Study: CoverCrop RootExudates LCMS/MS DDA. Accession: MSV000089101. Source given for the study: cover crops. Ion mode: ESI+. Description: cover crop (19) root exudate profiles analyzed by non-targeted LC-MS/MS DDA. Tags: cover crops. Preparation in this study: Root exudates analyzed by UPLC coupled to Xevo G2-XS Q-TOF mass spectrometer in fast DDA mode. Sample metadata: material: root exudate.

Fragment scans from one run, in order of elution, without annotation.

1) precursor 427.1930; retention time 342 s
{"peak_mz": [98.064, 121.064, 132.097, 149.023, 149.033, 150.090, 191.111, 193.051, 208.082, 216.060, 225.081, 235.040, 237.085, 259.194, 268.170, 277.224, 286.223, 294.174, 301.208, 330.090, 339.164, 343.020, 346.128, 367.193, 378.098, 383.128, 387.112, 390.266],
 "rel": [23, 18, 23, 29, 14, 15, 15, 81, 20, 15, 15, 26, 61, 15, 15, 16, 20, 18, 23, 15, 28, 18, 16, 16, 100, 19, 20, 20]}

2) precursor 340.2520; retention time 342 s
{"peak_mz": [100.115, 105.069, 128.116, 146.066, 149.024, 154.122, 165.024, 166.097, 171.118, 172.129, 172.144, 182.157, 189.031, 207.077, 224.108, 225.057, 226.112, 252.129, 254.205, 254.215, 259.082, 265.116, 293.172, 295.154, 322.212, 323.136, 323.165, 326.180],
 "rel": [7, 9, 9, 7, 10, 26, 8, 8, 8, 17, 7, 9, 7, 11, 7, 11, 8, 15, 21, 100, 9, 8, 56, 22, 7, 14, 11, 8]}

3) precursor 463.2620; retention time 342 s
{"peak_mz": [101.116, 112.119, 114.089, 149.024, 192.145, 193.052, 193.099, 195.065, 237.076, 247.093, 250.186, 251.108, 254.141, 265.093, 265.107, 266.112, 287.177, 305.177, 307.124, 307.168, 328.265, 363.066, 366.148, 412.255, 419.203, 435.853, 445.262, 446.270],
 "rel": [4, 5, 5, 63, 2, 76, 7, 3, 100, 2, 3, 3, 5, 3, 21, 3, 4, 3, 3, 3, 3, 3, 4, 3, 3, 3, 2, 3]}

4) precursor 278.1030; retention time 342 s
{"peak_mz": [136.112, 136.122, 153.142, 173.050, 197.129, 201.047, 235.210, 235.221],
 "rel": [2, 2, 2, 2, 1, 100, 1, 1]}

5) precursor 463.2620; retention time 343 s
{"peak_mz": [93.027, 100.117, 112.115, 141.102, 149.023, 149.032, 184.099, 189.058, 193.051, 197.040, 203.107, 237.074, 238.075, 243.174, 249.126, 265.108, 269.111, 279.171, 280.228, 304.133, 329.170, 341.252, 354.795, 405.236, 417.183, 445.153, 445.207, 446.176],
 "rel": [3, 3, 4, 4, 46, 20, 4, 5, 69, 3, 4, 100, 8, 7, 4, 22, 8, 4, 5, 5, 3, 4, 4, 7, 4, 4, 3, 4]}

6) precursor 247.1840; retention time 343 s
{"peak_mz": [69.075, 94.074, 105.064, 105.070, 107.085, 113.026, 116.042, 120.081, 121.067, 121.081, 124.091, 124.956, 142.082, 147.103, 148.112, 149.112, 159.120, 162.025, 165.122, 165.134, 165.144, 166.036, 166.049, 166.145, 189.023, 218.092, 218.101, 232.115],
 "rel": [2, 2, 3, 3, 2, 5, 2, 43, 3, 6, 7, 2, 3, 2, 100, 5, 3, 3, 2, 12, 7, 4, 2, 6, 2, 7, 2, 2]}

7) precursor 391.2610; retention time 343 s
{"peak_mz": [85.067, 114.090, 132.050, 136.077, 140.126, 149.025, 151.048, 155.126, 159.052, 196.173, 232.175, 232.982, 246.992, 251.094, 264.163, 273.194, 289.146, 291.167, 291.190, 291.209, 328.138, 342.252, 345.142, 350.134, 357.148, 373.157, 373.251, 391.258],
 "rel": [25, 25, 22, 22, 30, 66, 42, 33, 22, 24, 25, 27, 50, 26, 27, 26, 26, 34, 21, 100, 35, 23, 23, 23, 27, 34, 24, 26]}

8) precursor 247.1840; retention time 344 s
{"peak_mz": [91.059, 93.078, 95.064, 105.067, 105.074, 109.057, 120.081, 124.081, 124.090, 131.088, 133.099, 136.110, 148.113, 148.127, 150.092, 159.118, 160.118, 163.990, 165.138, 166.046, 175.079, 204.094, 205.093, 218.093, 218.761, 229.130, 232.069, 237.126],
 "rel": [5, 9, 5, 9, 5, 6, 54, 10, 8, 3, 4, 5, 100, 15, 6, 5, 7, 4, 32, 5, 3, 6, 4, 7, 5, 4, 5, 4]}

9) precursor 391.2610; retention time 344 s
{"peak_mz": [65.046, 104.079, 105.067, 112.110, 126.102, 149.027, 151.043, 161.063, 168.153, 182.152, 196.168, 206.093, 211.093, 234.018, 246.018, 246.995, 247.015, 264.164, 275.253, 276.728, 291.208, 292.214, 305.037, 330.122, 331.168, 346.130, 374.230, 379.310],
 "rel": [34, 30, 27, 28, 27, 92, 100, 32, 35, 36, 27, 26, 26, 49, 32, 26, 32, 36, 25, 34, 98, 25, 49, 38, 24, 37, 26, 26]}

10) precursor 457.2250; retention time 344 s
{"peak_mz": [93.067, 121.100, 149.024, 150.977, 157.048, 189.022, 193.098, 207.069, 215.069, 218.197, 229.056, 257.104, 258.129, 265.109, 266.185, 282.039, 351.250, 356.083, 358.192, 375.163, 381.173, 383.308, 399.222, 401.245, 414.237, 437.207, 439.201, 439.238],
 "rel": [17, 14, 54, 12, 30, 18, 16, 100, 14, 26, 14, 11, 17, 36, 14, 14, 11, 12, 12, 15, 14, 11, 14, 13, 15, 11, 13, 15]}

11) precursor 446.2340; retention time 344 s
{"peak_mz": [73.032, 103.078, 107.053, 114.091, 134.093, 149.028, 161.102, 176.105, 206.158, 207.065, 233.045, 235.153, 247.052, 247.064, 251.093, 265.110, 270.212, 279.985, 318.824, 335.174, 340.226, 345.064, 352.304, 355.048, 388.197, 428.214, 428.227, 446.234],
 "rel": [95, 68, 40, 73, 48, 69, 53, 53, 41, 100, 86, 40, 78, 85, 50, 71, 47, 40, 40, 44, 52, 61, 79, 49, 41, 39, 39, 72]}

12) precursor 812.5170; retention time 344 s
{"peak_mz": [89.060, 133.082, 133.089, 133.094, 143.111, 177.113, 221.137, 231.158, 231.176, 265.168, 275.191, 275.205, 293.197, 309.200, 319.215, 363.250, 381.254, 469.307, 513.333, 557.364, 702.006, 766.206, 785.669, 790.612, 795.493, 796.491, 796.515, 812.522],
 "rel": [11, 22, 25, 11, 7, 19, 10, 9, 8, 21, 10, 10, 9, 7, 7, 7, 6, 8, 7, 6, 7, 6, 6, 8, 100, 27, 10, 48]}

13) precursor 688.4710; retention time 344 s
{"peak_mz": [138.096, 275.141, 277.156, 306.091, 315.127, 355.224, 361.024, 415.473, 487.247, 490.161, 492.186, 498.714, 510.511, 526.155, 551.627, 552.223, 553.937, 564.101, 580.879, 599.160, 614.877, 616.280, 637.383, 670.885, 682.914],
 "rel": [58, 42, 50, 48, 100, 55, 45, 71, 53, 48, 44, 58, 53, 42, 48, 71, 50, 50, 45, 42, 55, 48, 65, 73, 60]}

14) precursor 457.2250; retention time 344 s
{"peak_mz": [111.047, 114.091, 115.088, 136.991, 149.022, 149.034, 149.066, 157.052, 193.063, 203.141, 207.067, 207.077, 229.046, 238.157, 253.164, 254.211, 254.218, 259.157, 265.113, 301.176, 307.152, 321.256, 355.169, 368.327, 401.114, 416.220, 417.733, 439.252],
 "rel": [19, 17, 21, 20, 96, 43, 29, 33, 23, 31, 100, 48, 31, 26, 18, 18, 36, 22, 19, 33, 22, 32, 17, 17, 37, 20, 19, 20]}

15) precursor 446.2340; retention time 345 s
{"peak_mz": [87.047, 149.020, 162.067, 165.060, 170.096, 170.159, 193.050, 205.106, 207.067, 214.088, 215.096, 220.099, 225.074, 227.202, 233.044, 241.071, 247.054, 247.064, 251.087, 265.107, 273.065, 287.094, 297.114, 335.762, 337.191, 341.010, 406.190, 420.253],
 "rel": [30, 68, 41, 81, 42, 45, 37, 28, 32, 36, 100, 37, 35, 37, 58, 35, 93, 74, 30, 88, 33, 53, 28, 48, 41, 29, 37, 46]}

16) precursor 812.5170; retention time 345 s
{"peak_mz": [89.060, 113.101, 114.107, 133.089, 134.089, 144.110, 177.115, 187.129, 231.158, 231.174, 232.171, 245.128, 265.156, 266.184, 287.147, 333.238, 363.230, 452.292, 519.148, 545.119, 601.402, 643.199, 721.255, 760.933, 795.501, 796.488, 796.539, 812.522],
 "rel": [26, 25, 4, 67, 5, 8, 22, 5, 22, 13, 4, 5, 5, 5, 4, 4, 4, 7, 4, 6, 7, 4, 11, 9, 100, 33, 6, 29]}

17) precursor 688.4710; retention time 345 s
{"peak_mz": [213.088, 243.055, 267.118, 389.127, 390.666, 402.170, 437.167, 463.105, 478.536, 489.246, 505.375, 506.090, 507.216, 528.024, 533.279, 537.198, 540.874, 550.574, 583.654, 589.933, 597.047, 614.612, 623.796, 629.294, 644.438, 660.710, 668.474, 670.514],
 "rel": [37, 49, 38, 42, 32, 67, 43, 34, 32, 51, 65, 35, 31, 58, 34, 45, 35, 100, 49, 32, 35, 38, 48, 37, 56, 49, 36, 57]}

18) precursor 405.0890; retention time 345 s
{"peak_mz": [149.024, 149.032, 159.072, 189.052, 189.060, 207.065, 208.070, 265.108, 266.109, 266.121, 305.094, 305.108],
 "rel": [9, 3, 2, 3, 5, 44, 4, 100, 6, 5, 1, 4]}

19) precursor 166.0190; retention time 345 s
{"peak_mz": [65.038, 74.018, 77.037, 78.035, 78.047, 79.062, 84.938, 84.959, 84.966, 91.053, 97.105, 103.025, 103.055, 115.843, 121.019, 121.031, 123.066, 124.087, 130.066, 133.075, 139.054, 139.060, 140.054, 149.021, 149.029, 150.033, 151.051, 152.058],
 "rel": [6, 6, 9, 5, 5, 13, 7, 100, 56, 9, 6, 13, 8, 6, 9, 59, 6, 12, 6, 6, 11, 6, 9, 33, 6, 15, 6, 9]}

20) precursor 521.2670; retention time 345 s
{"peak_mz": [114.105, 130.042, 140.065, 207.063, 210.169, 228.182, 237.137, 254.210, 265.126, 267.195, 281.005, 281.111, 304.976, 317.043, 322.051, 344.148, 351.088, 357.202, 369.155, 385.194, 408.256, 444.199, 459.254, 461.252, 463.129, 477.182, 481.205, 515.705],
 "rel": [47, 41, 53, 91, 42, 47, 64, 54, 72, 53, 74, 50, 57, 45, 70, 68, 43, 70, 100, 66, 43, 49, 88, 47, 50, 54, 61, 47]}

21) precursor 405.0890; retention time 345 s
{"peak_mz": [114.088, 149.026, 159.071, 181.046, 189.055, 207.066, 208.073, 265.107, 266.113, 278.177, 305.099, 306.106, 365.170],
 "rel": [2, 12, 1, 1, 9, 55, 6, 100, 12, 1, 3, 2, 1]}

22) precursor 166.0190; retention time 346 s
{"peak_mz": [65.039, 77.039, 77.042, 79.053, 80.048, 83.033, 84.083, 84.937, 84.955, 84.962, 93.025, 93.033, 101.045, 105.034, 106.066, 120.079, 121.029, 121.037, 122.031, 122.069, 123.046, 124.085, 127.045, 132.088, 140.050, 148.038, 148.063, 149.026],
 "rel": [5, 23, 11, 14, 4, 4, 7, 4, 15, 100, 8, 11, 7, 10, 5, 6, 65, 32, 5, 5, 4, 9, 4, 5, 7, 6, 4, 18]}

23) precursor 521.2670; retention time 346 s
{"peak_mz": [107.049, 144.070, 192.168, 217.026, 265.105, 276.085, 278.975, 317.152, 349.957, 354.177, 358.156, 395.300, 397.170, 415.237, 418.172, 421.113, 428.983, 447.204, 459.281, 464.126, 477.050, 477.177, 490.187, 503.161, 503.225, 504.203, 504.258, 521.261],
 "rel": [10, 12, 11, 9, 14, 12, 21, 22, 16, 10, 10, 10, 12, 9, 19, 33, 12, 20, 13, 10, 16, 12, 10, 14, 9, 17, 17, 100]}

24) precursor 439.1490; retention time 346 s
{"peak_mz": [89.062, 99.004, 121.026, 133.084, 149.022, 149.031, 150.025, 157.047, 157.055, 189.056, 207.067, 208.070, 227.177, 227.184, 232.124, 233.078, 240.788, 247.094, 254.135, 265.111, 277.089, 277.137, 298.149, 305.121, 323.139, 334.228, 393.212, 417.222],
 "rel": [9, 5, 7, 4, 59, 35, 10, 9, 7, 33, 100, 12, 5, 4, 7, 9, 6, 18, 9, 5, 13, 6, 5, 4, 4, 6, 9, 5]}

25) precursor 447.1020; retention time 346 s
{"peak_mz": [149.025, 155.123, 157.049, 185.071, 188.103, 189.055, 193.118, 201.080, 203.125, 207.068, 209.147, 215.090, 215.101, 233.045, 237.074, 239.188, 241.051, 247.057, 251.093, 258.065, 265.104, 265.118, 298.225, 306.170, 316.109, 322.251, 381.126, 412.193],
 "rel": [42, 7, 9, 6, 7, 7, 7, 11, 9, 16, 7, 20, 7, 31, 28, 8, 9, 33, 100, 8, 13, 13, 9, 10, 8, 10, 15, 7]}

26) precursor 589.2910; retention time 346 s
{"peak_mz": [114.092, 131.079, 188.111, 207.060, 213.137, 235.172, 294.080, 303.088, 331.091, 349.267, 355.112, 356.173, 370.244, 382.035, 421.253, 427.208, 432.388, 449.282, 460.302, 472.823, 511.156, 516.894, 524.400, 532.097, 554.261, 563.400, 572.387, 584.433],
 "rel": [100, 39, 75, 48, 59, 38, 62, 42, 35, 34, 39, 45, 41, 34, 58, 47, 66, 32, 40, 66, 53, 35, 33, 38, 47, 48, 64, 59]}

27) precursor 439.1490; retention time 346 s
{"peak_mz": [87.044, 89.062, 99.008, 133.085, 149.021, 149.030, 157.046, 157.058, 168.140, 189.054, 189.064, 207.064, 207.074, 208.069, 208.077, 216.163, 245.115, 247.101, 265.109, 277.074, 295.197, 305.178, 349.180, 349.194, 359.222, 417.747, 437.233, 439.143],
 "rel": [10, 15, 12, 16, 100, 66, 23, 17, 9, 68, 21, 83, 78, 17, 21, 9, 9, 18, 16, 17, 9, 9, 10, 15, 15, 9, 11, 8]}

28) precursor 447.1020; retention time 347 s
{"peak_mz": [131.089, 133.086, 149.022, 149.032, 157.054, 189.055, 193.053, 194.062, 196.123, 207.067, 208.066, 215.079, 215.094, 233.044, 237.075, 237.090, 238.079, 247.060, 248.073, 251.093, 252.096, 265.108, 265.126, 273.073, 287.086, 323.236, 341.256, 361.077],
 "rel": [8, 6, 22, 34, 6, 7, 20, 5, 7, 9, 9, 8, 20, 57, 32, 7, 8, 49, 6, 100, 7, 23, 7, 8, 7, 6, 6, 10]}

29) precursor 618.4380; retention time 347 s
{"peak_mz": [127.080, 145.111, 197.050, 211.134, 219.148, 265.108, 279.092, 311.166, 315.097, 365.064, 372.200, 374.306, 392.290, 412.294, 439.072, 443.020, 443.200, 455.190, 471.261, 484.338, 519.293, 538.392, 560.798, 567.708, 568.411, 583.319, 597.766, 618.438],
 "rel": [5, 5, 4, 5, 5, 11, 8, 4, 4, 3, 4, 4, 3, 6, 7, 4, 11, 4, 4, 4, 4, 4, 3, 7, 6, 4, 6, 100]}

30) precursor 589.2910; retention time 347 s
{"peak_mz": [112.118, 124.076, 143.114, 182.057, 218.121, 257.137, 266.119, 328.108, 345.932, 353.116, 391.192, 395.726, 410.045, 435.364, 436.142, 436.200, 442.675, 453.340, 467.343, 505.146, 507.209, 518.407, 542.716, 544.270, 557.420, 572.383, 572.447],
 "rel": [37, 31, 38, 31, 38, 31, 30, 54, 28, 31, 38, 28, 32, 34, 38, 34, 100, 35, 38, 83, 53, 31, 73, 35, 43, 57, 45]}

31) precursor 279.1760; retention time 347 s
{"peak_mz": [97.040, 123.005, 134.101, 135.054, 136.113, 146.096, 146.104, 147.107, 148.114, 152.105, 161.104, 161.115, 162.092, 164.107, 164.116, 173.050, 179.118, 179.127, 180.111, 191.115, 201.047, 202.048, 202.064, 226.161, 243.189, 244.170, 261.199, 262.200],
 "rel": [1, 1, 6, 2, 10, 3, 2, 2, 1, 2, 6, 2, 56, 2, 1, 4, 1, 2, 2, 1, 100, 4, 2, 2, 24, 2, 23, 5]}

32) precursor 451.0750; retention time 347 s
{"peak_mz": [79.053, 96.087, 107.056, 110.070, 114.097, 196.141, 197.171, 205.099, 245.018, 261.104, 262.738, 264.160, 273.091, 273.102, 274.101, 296.255, 324.129, 328.290, 338.198, 353.093, 363.139, 370.197, 379.768, 386.285, 393.054, 393.222, 407.171, 441.747],
 "rel": [32, 34, 48, 34, 46, 38, 41, 36, 89, 43, 44, 63, 100, 35, 51, 36, 35, 43, 35, 57, 34, 35, 35, 32, 37, 36, 32, 54]}

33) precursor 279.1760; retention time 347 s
{"peak_mz": [77.037, 81.077, 134.094, 134.101, 135.098, 136.112, 146.095, 146.100, 147.109, 149.027, 153.072, 161.110, 162.092, 163.101, 164.109, 171.034, 173.048, 179.122, 181.104, 197.125, 201.046, 202.050, 226.158, 243.187, 244.169, 244.183, 261.198, 262.202],
 "rel": [1, 2, 3, 2, 1, 5, 4, 1, 2, 1, 1, 5, 30, 3, 2, 2, 3, 3, 1, 3, 100, 12, 2, 12, 1, 1, 26, 2]}

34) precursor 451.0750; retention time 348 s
{"peak_mz": [99.044, 155.073, 159.118, 161.104, 183.031, 194.091, 201.032, 231.155, 245.015, 245.022, 253.133, 273.098, 273.145, 291.154, 294.194, 297.106, 310.086, 320.838, 331.143, 347.116, 358.175, 362.269, 364.226, 370.735, 382.273, 393.187, 393.229, 394.203],
 "rel": [44, 36, 46, 53, 36, 40, 49, 43, 58, 100, 56, 75, 36, 40, 38, 34, 36, 38, 63, 35, 43, 47, 50, 40, 61, 45, 36, 38]}

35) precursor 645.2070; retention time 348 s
{"peak_mz": [55.052, 137.098, 138.056, 183.169, 187.109, 200.128, 207.083, 265.116, 283.152, 304.064, 325.037, 348.066, 358.798, 433.193, 443.652, 478.926, 484.118, 506.124, 513.388, 523.220, 532.262, 582.914, 589.386, 601.399, 602.348, 617.438, 621.321, 628.300],
 "rel": [33, 41, 49, 55, 33, 41, 36, 100, 35, 35, 38, 49, 51, 35, 38, 41, 51, 38, 52, 42, 39, 48, 35, 41, 59, 58, 49, 39]}

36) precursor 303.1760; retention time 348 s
{"peak_mz": [95.063, 121.041, 139.050, 149.025, 149.033, 203.123, 221.129, 222.132],
 "rel": [2, 7, 18, 9, 2, 3, 100, 9]}

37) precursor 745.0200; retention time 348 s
{"peak_mz": [207.073, 227.177, 257.112, 257.143, 295.145, 352.129, 415.165, 431.712, 473.103, 474.168, 484.985, 498.239, 505.017, 511.136, 514.399, 537.860, 563.910, 595.093, 600.282, 606.806, 629.332, 663.347, 674.341, 685.946, 709.010, 734.878, 740.988, 745.030],
 "rel": [1, 1, 1, 1, 2, 1, 2, 1, 1, 1, 1, 1, 1, 1, 1, 1, 1, 1, 1, 1, 1, 1, 3, 1, 1, 1, 1, 100]}

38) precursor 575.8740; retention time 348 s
{"peak_mz": [169.114, 179.030, 207.058, 207.074, 208.174, 233.089, 243.174, 254.127, 258.995, 265.108, 266.719, 282.099, 298.112, 305.143, 311.058, 355.204, 375.187, 381.307, 394.701, 398.016, 423.389, 427.215, 454.934, 461.839, 498.386, 520.358, 529.671, 559.398],
 "rel": [72, 48, 61, 46, 39, 35, 55, 78, 38, 55, 46, 65, 40, 45, 36, 49, 100, 67, 42, 41, 84, 53, 36, 44, 65, 46, 48, 47]}

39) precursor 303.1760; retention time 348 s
{"peak_mz": [121.040, 139.051, 149.023, 149.033, 203.122, 221.129, 222.133],
 "rel": [9, 19, 6, 2, 2, 100, 9]}

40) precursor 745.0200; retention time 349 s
{"peak_mz": [329.074, 405.105, 405.122, 420.263, 426.162, 470.296, 486.122, 507.209, 559.665, 607.789, 616.058, 622.490, 627.829, 647.234, 653.905, 666.971, 666.999, 667.026, 691.455, 704.995, 714.300, 727.121, 733.469, 745.029],
 "rel": [1, 2, 3, 1, 1, 1, 1, 1, 1, 1, 1, 1, 1, 1, 1, 1, 2, 2, 2, 1, 1, 2, 1, 100]}

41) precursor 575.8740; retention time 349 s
{"peak_mz": [89.062, 89.067, 205.165, 244.139, 265.108, 288.206, 319.715, 323.137, 325.212, 330.141, 343.244, 345.034, 375.072, 375.199, 385.211, 388.068, 388.794, 391.168, 403.237, 404.257, 423.757, 442.745, 460.350, 488.892, 536.297, 553.495, 554.860, 558.321],
 "rel": [37, 57, 35, 27, 100, 29, 29, 27, 33, 55, 44, 27, 30, 29, 50, 26, 37, 25, 40, 37, 25, 33, 29, 79, 37, 36, 31, 38]}

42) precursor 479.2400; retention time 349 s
{"peak_mz": [100.114, 137.066, 149.021, 149.029, 189.057, 189.069, 207.068, 208.066, 215.054, 215.064, 216.052, 229.044, 239.145, 265.108, 266.112, 305.099, 322.168, 326.283, 337.137, 356.940, 357.102, 363.141, 375.096, 375.112, 376.134, 398.175, 435.240],
 "rel": [1, 2, 2, 5, 3, 2, 25, 2, 4, 3, 1, 2, 2, 100, 11, 2, 1, 1, 2, 1, 1, 5, 4, 4, 3, 1, 2]}

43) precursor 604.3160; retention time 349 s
{"peak_mz": [445.916, 516.281],
 "rel": [97, 100]}

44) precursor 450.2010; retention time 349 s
{"peak_mz": [111.050, 114.092, 133.094, 149.029, 154.120, 219.144, 225.173, 237.157, 239.096, 248.105, 248.219, 254.207, 269.197, 273.114, 289.143, 293.102, 298.139, 307.153, 317.856, 336.244, 368.140, 393.146, 406.185, 406.213, 410.202, 432.214, 433.181, 434.186],
 "rel": [27, 35, 29, 50, 24, 29, 25, 24, 37, 44, 26, 100, 24, 27, 35, 37, 32, 27, 30, 37, 24, 53, 31, 30, 27, 28, 30, 29]}

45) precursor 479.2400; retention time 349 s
{"peak_mz": [100.058, 149.024, 149.029, 189.056, 207.068, 208.072, 215.052, 229.047, 255.074, 265.108, 266.112, 305.101, 363.159, 364.147, 375.102, 375.114, 400.323, 412.148, 435.178, 461.148, 463.220],
 "rel": [1, 5, 2, 3, 22, 4, 9, 1, 1, 100, 12, 3, 1, 1, 5, 4, 1, 2, 1, 2, 1]}

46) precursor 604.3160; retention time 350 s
{"peak_mz": [448.690, 595.249],
 "rel": [57, 100]}

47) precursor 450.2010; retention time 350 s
{"peak_mz": [114.095, 149.023, 161.094, 177.097, 207.074, 218.164, 233.928, 243.040, 254.213, 262.205, 283.073, 287.136, 289.145, 293.332, 319.156, 326.272, 351.143, 368.249, 392.284, 393.158, 393.197, 403.173, 407.192, 427.505, 428.234, 432.073, 433.182, 443.338],
 "rel": [14, 17, 22, 17, 23, 18, 25, 13, 100, 20, 25, 16, 23, 13, 17, 13, 16, 16, 14, 15, 28, 19, 13, 39, 14, 13, 24, 25]}

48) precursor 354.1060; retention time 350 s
{"peak_mz": [149.030, 153.061, 166.131, 166.897, 201.139, 227.152, 255.062, 269.098, 271.060, 272.170, 281.132, 283.062, 284.065, 295.057, 295.068, 295.085, 299.098, 307.098, 309.077, 309.107, 311.091, 312.093, 319.096, 325.115, 326.109, 336.123, 337.108, 338.113],
 "rel": [1, 1, 2, 2, 1, 1, 2, 1, 4, 1, 2, 100, 8, 6, 9, 1, 5, 2, 8, 1, 12, 2, 2, 5, 2, 2, 38, 6]}

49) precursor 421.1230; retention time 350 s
{"peak_mz": [100.117, 115.053, 121.029, 127.041, 139.058, 149.023, 149.033, 157.053, 161.097, 189.057, 190.061, 191.070, 207.064, 207.117, 224.139, 247.099, 251.141, 253.156, 258.132, 265.111, 277.076, 302.278, 335.119, 375.204, 385.203, 403.173, 403.240, 404.331],
 "rel": [8, 7, 7, 8, 10, 83, 17, 9, 7, 66, 18, 14, 74, 6, 8, 45, 6, 7, 6, 9, 100, 6, 23, 13, 11, 20, 12, 7]}

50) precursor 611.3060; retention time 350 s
{"peak_mz": [115.102, 175.100, 207.084, 207.173, 225.128, 249.105, 268.217, 268.721, 289.167, 306.178, 363.118, 402.087, 432.208, 458.757, 463.225, 464.382, 508.887, 537.885, 564.353, 568.228, 570.221, 572.352, 583.335, 593.424, 594.226, 602.459, 602.969, 605.474],
 "rel": [48, 35, 41, 57, 65, 41, 54, 43, 34, 54, 76, 82, 36, 60, 55, 34, 35, 35, 35, 40, 54, 40, 61, 80, 57, 100, 90, 69]}

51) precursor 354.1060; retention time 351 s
{"peak_mz": [117.148, 149.031, 151.050, 153.065, 210.090, 254.874, 267.069, 271.067, 283.060, 284.064, 285.077, 295.056, 295.070, 299.093, 300.103, 301.087, 309.075, 309.113, 311.085, 311.103, 312.093, 319.098, 323.935, 325.105, 337.108, 337.145, 338.098, 338.112],
 "rel": [2, 2, 2, 2, 1, 2, 2, 3, 100, 11, 4, 6, 7, 4, 2, 2, 5, 1, 5, 5, 2, 3, 1, 2, 45, 2, 2, 3]}
